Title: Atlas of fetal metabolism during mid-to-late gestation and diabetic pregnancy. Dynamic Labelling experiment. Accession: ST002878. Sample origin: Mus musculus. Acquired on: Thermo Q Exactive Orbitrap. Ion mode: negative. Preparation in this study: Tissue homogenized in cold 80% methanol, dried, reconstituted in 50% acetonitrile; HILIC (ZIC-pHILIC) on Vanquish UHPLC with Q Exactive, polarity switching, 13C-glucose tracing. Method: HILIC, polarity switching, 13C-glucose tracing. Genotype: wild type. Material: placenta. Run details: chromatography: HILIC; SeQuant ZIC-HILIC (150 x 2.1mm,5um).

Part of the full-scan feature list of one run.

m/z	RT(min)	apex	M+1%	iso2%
315.0438	13.56	3.1e4	-	-
211.0588	13.56	2.9e4	-	-
384.1282	13.56	2.9e4	-	-
337.0256	13.56	2.5e4	-	-
497.1419	13.56	2.4e4	-	-
512.9763	13.56	2.2e4	-	-
422.9868	13.56	2.2e4	-	-
251.0929	13.56	1.9e4	-	-
251.0515	13.56	1.9e4	-	-
257.0854	13.56	1.8e4	-	-
357.0155	13.56	1.8e4	-	-
258.0809	13.56	1.6e4	-	-
367.0204	13.56	1.5e4	-	-
519.1238	13.56	1.5e4	-	-
424.1205	13.56	1.4e4	-	-
490.0919	13.56	1.4e4	-	-
194.0323	13.56	1.3e4	-	-
350.0419	13.56	1.2e4	-	-
485.0239	13.56	1.2e4	-	-
222.0959	13.56	1.1e4	-	-
144.0650	13.56	7.6e3	-	-
365.1898	13.62	1.3e4	-	-
390.0341	13.62	1.2e4	-	-
505.9861	13.62	9.7e3	-	-
185.9630	13.62	8.7e3	-	-
192.1015	13.62	7.9e3	-	-
183.1011	13.67	1.0e4	-	-
284.0229	13.67	1.0e4	-	-
124.9898	13.67	9.9e3	-	-
292.1906	13.67	9.2e3	-	-
116.9327	13.67	8.4e3	-	-
269.1020	13.67	7.6e3	-	-
347.9860	13.73	9.9e3	-	-
117.0653	13.73	8.2e3	-	-
140.9846	13.73	8.1e3	-	-
207.1376	13.73	7.1e3	-	-
99.0073	13.73	6.7e3	-	-
235.1200	13.78	5.5e4	14	-
326.1863	13.78	2.3e4	-	-
381.2013	13.78	1.7e4	-	-
294.1777	13.78	1.6e4	-	-
370.8704	13.78	1.5e4	-	-
144.1013	13.78	1.0e4	-	-
235.1802	13.78	9.7e3	-	-
169.1218	13.78	7.4e3	-	-
237.9308	13.84	4.1e4	-	-
210.0792	13.84	1.8e4	-	-
236.9201	13.84	1.4e4	-	-
506.8289	13.84	1.1e4	-	-
222.9256	13.84	1.0e4	-	-
253.0850	13.84	9.9e3	-	-
235.1326	13.84	9.1e3	-	-
184.0607	13.84	8.2e3	-	-
144.9738	13.89	5.4e4	-	-
184.9658	13.89	3.2e4	-	-
156.9536	13.89	2.9e4	-	-
209.0892	13.89	2.4e4	-	-
440.8583	13.89	2.3e4	-	-
166.9558	13.89	1.9e4	-	-
258.9022	13.89	1.4e4	-	-
272.9205	13.89	1.1e4	-	-
159.8923	13.89	8.6e3	-	-
160.8911	13.89	8.5e3	-	-
522.8016	13.89	7.5e3	-	-
193.0711	13.89	7.1e3	-	-
220.9348	13.95	4.3e4	-	-
264.9072	13.95	3.3e4	-	-
416.8401	13.95	2.3e4	-	-
312.1707	13.95	2.0e4	-	-
253.9049	13.95	1.3e4	-	-
169.0855	13.95	1.3e4	-	-
220.9171	13.95	1.1e4	-	-
436.8418	13.95	1.0e4	-	-
139.9365	13.95	1.0e4	-	-
359.8899	13.95	9.4e3	-	-
326.8501	13.95	8.7e3	-	-
228.0875	13.95	6.9e3	-	-
310.8762	14.01	5.9e4	-	-
377.9810	14.01	5.1e4	-	-
166.0602	14.01	3.0e4	-	-
307.9936	14.01	1.8e4	-	-
280.8810	14.01	9.2e3	-	-
200.1722	14.01	8.9e3	-	-
260.8911	14.01	7.4e3	-	-
400.8661	14.06	6.2e4	-	-
350.8685	14.06	3.6e4	-	-
304.8996	14.06	2.2e4	-	-
420.8528	14.06	1.5e4	-	-
238.9278	14.06	1.3e4	-	-
162.8918	14.06	1.3e4	-	-
277.1831	14.06	1.2e4	-	-
206.9099	14.06	8.6e3	-	-
461.1578	14.06	8.1e3	-	-
244.8735	14.06	7.6e3	-	-
294.9022	14.11	1.3e5	-	-
277.9234	14.11	4.7e4	-	-
426.8571	14.11	1.2e4	-	-
355.0963	14.11	8.4e3	-	-
149.0591	14.11	8.1e3	-	-
334.8946	14.17	1.2e5	-	-
312.9128	14.17	5.3e4	-	-
417.9734	14.17	3.9e4	-	-
291.1987	14.17	1.3e4	-	-
523.9369	14.17	1.1e4	-	-
274.9239	14.17	7.0e3	-	-
483.9447	14.23	1.9e4	-	-
343.8947	14.23	1.9e4	-	-
229.9339	14.23	9.7e3	-	-
155.0809	14.23	8.0e3	-	-
448.8368	14.23	8.0e3	-	-
221.1169	14.23	7.8e3	-	-
582.7810	14.23	7.6e3	-	-
268.9232	14.28	4.7e4	-	-
359.8689	14.28	1.0e4	-	-
246.0559	14.34	1.4e4	-	-
286.8891	14.34	8.7e3	-	-
141.0289	14.34	6.8e3	-	-
244.1652	14.39	4.1e4	-	-
201.0866	14.39	1.7e4	-	-
214.1182	14.39	9.5e3	-	-
71.0124	14.39	7.8e3	-	-
433.9471	14.45	9.8e3	-	-
589.9088	14.45	9.2e3	-	-
417.1779	14.45	9.2e3	-	-
136.9348	14.45	8.7e3	-	-
209.1005	14.51	1.1e5	-	-
249.0932	14.51	4.6e4	-	-
170.0919	14.51	4.4e4	-	-
192.0738	14.51	4.0e4	-	-
315.0647	14.51	3.8e4	-	-
355.0571	14.51	2.0e4	-	-
421.0287	14.51	1.8e4	-	-
188.1157	14.51	1.5e4	-	-
154.0493	14.51	7.2e3	-	-
271.2267	14.51	6.7e3	-	-
208.9331	14.56	2.6e4	-	-
245.0774	14.56	1.3e4	-	-
282.9098	14.56	1.2e4	-	-
246.8966	14.56	1.2e4	-	-
250.0354	14.56	9.4e3	-	-
346.0542	14.56	7.0e3	-	-
286.9107	14.62	1.3e4	-	-
150.0003	14.62	9.1e3	-	-
274.8796	14.67	1.3e4	-	-
323.8727	14.67	7.0e3	-	-
176.0450	14.67	7.0e3	-	-
358.8789	14.72	1.2e4	-	-
361.0023	14.72	9.1e3	-	-
180.9246	14.72	8.4e3	-	-
134.8930	14.78	2.2e4	-	-
319.8975	14.78	1.3e4	-	-
196.9273	14.78	1.2e4	-	-
210.9302	14.78	1.2e4	-	-
310.9007	14.78	8.6e3	-	-
173.9683	14.78	6.3e3	-	-
219.9385	14.84	1.2e4	-	-
205.1583	14.84	8.3e3	-	-
176.9277	14.84	8.3e3	-	-
212.0922	14.84	8.2e3	-	-
166.0469	14.89	8.9e3	-	-
203.0919	14.89	8.8e3	-	-
297.9159	14.89	8.3e3	-	-
215.0549	14.89	8.0e3	-	-
96.9867	14.95	1.5e4	-	-
456.8252	14.95	1.0e4	-	-
478.8064	14.95	8.7e3	-	-
236.8691	14.95	8.3e3	-	-
499.9190	14.95	8.0e3	-	-
226.1072	14.95	7.7e3	-	-
258.9198	15.00	4.1e4	-	-
194.9384	15.00	3.0e4	-	-
257.9235	15.00	1.2e4	-	-
160.8911	15.00	7.7e3	-	-
177.0905	15.11	1.0e4	-	-
149.0591	15.11	7.5e3	-	-
242.8716	15.17	7.8e3	-	-
200.1722	15.17	7.5e3	-	-
298.9122	15.23	3.0e4	-	-
210.0788	15.23	8.9e3	-	-
126.0293	15.23	6.9e3	-	-
350.8587	15.28	1.5e4	-	-
234.9315	15.28	1.4e4	-	-
239.8700	15.28	8.7e3	-	-
374.8511	15.28	6.8e3	-	-
215.0915	15.28	6.5e3	-	-
280.9017	15.34	3.0e4	-	-
176.9277	15.34	7.1e3	-	-
194.9135	15.34	6.4e3	-	-
221.0806	15.39	8.7e3	-	-
162.0294	15.39	8.1e3	-	-
164.0814	15.39	7.1e3	-	-
166.0455	15.45	1.7e4	-	-
460.8430	15.45	1.5e4	-	-
183.0658	15.45	8.4e3	-	-
71.0123	15.45	8.0e3	-	-
228.0876	15.45	7.4e3	-	-
380.8606	15.50	1.2e4	-	-
259.9195	15.50	8.1e3	-	-
437.8247	15.56	1.2e4	-	-
290.8871	15.56	1.2e4	-	-
